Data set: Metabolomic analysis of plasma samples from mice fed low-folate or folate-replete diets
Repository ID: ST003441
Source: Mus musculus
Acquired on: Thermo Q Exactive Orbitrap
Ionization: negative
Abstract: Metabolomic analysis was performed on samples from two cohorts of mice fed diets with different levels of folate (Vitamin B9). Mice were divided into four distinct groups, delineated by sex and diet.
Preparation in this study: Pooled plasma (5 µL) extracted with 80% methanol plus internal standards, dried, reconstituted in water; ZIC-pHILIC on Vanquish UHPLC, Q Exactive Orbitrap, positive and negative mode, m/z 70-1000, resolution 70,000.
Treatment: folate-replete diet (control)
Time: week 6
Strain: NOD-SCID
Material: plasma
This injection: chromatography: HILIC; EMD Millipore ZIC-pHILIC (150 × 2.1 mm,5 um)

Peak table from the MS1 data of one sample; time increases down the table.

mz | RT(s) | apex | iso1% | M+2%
167.030 | 507 | 1.4e5 | - | -
315.985 | 507 | 1.2e5 | - | -
324.099 | 507 | 9.3e4 | - | -
299.013 | 507 | 8.0e4 | - | -
157.012 | 507 | 5.6e4 | - | -
517.089 | 507 | 5.3e4 | - | -
305.709 | 507 | 4.0e4 | - | -
369.121 | 507 | 3.9e4 | - | -
316.982 | 508 | 4.3e5 | 11 | 8
213.784 | 508 | 3.6e5 | - | -
246.948 | 508 | 2.9e5 | - | -
322.084 | 508 | 2.4e5 | - | -
211.787 | 508 | 2.3e5 | - | -
212.786 | 508 | 2.2e5 | - | -
215.782 | 508 | 2.1e5 | - | -
218.779 | 508 | 1.8e5 | - | -
238.008 | 508 | 1.5e5 | - | -
887.921 | 508 | 1.5e5 | - | -
260.731 | 508 | 1.5e5 | - | -
257.820 | 508 | 1.3e5 | - | -
315.057 | 508 | 1.2e5 | - | -
246.047 | 508 | 9.7e4 | - | -
257.734 | 508 | 9.6e4 | - | -
262.729 | 508 | 8.8e4 | - | -
394.959 | 508 | 8.5e4 | - | -
260.943 | 508 | 8.1e4 | - | -
258.945 | 508 | 7.0e4 | - | -
256.736 | 508 | 6.1e4 | - | -
220.777 | 508 | 5.9e4 | - | -
333.996 | 508 | 5.4e4 | - | -
293.049 | 508 | 5.2e4 | - | -
236.938 | 508 | 5.1e4 | - | -
216.781 | 509 | 4.0e5 | - | -
278.057 | 509 | 3.6e5 | - | -
214.996 | 509 | 2.6e5 | - | -
258.733 | 509 | 1.3e5 | - | -
142.918 | 509 | 1.2e5 | - | -
255.823 | 509 | 1.1e5 | - | -
140.920 | 509 | 9.4e4 | - | -
806.927 | 509 | 6.7e4 | - | -
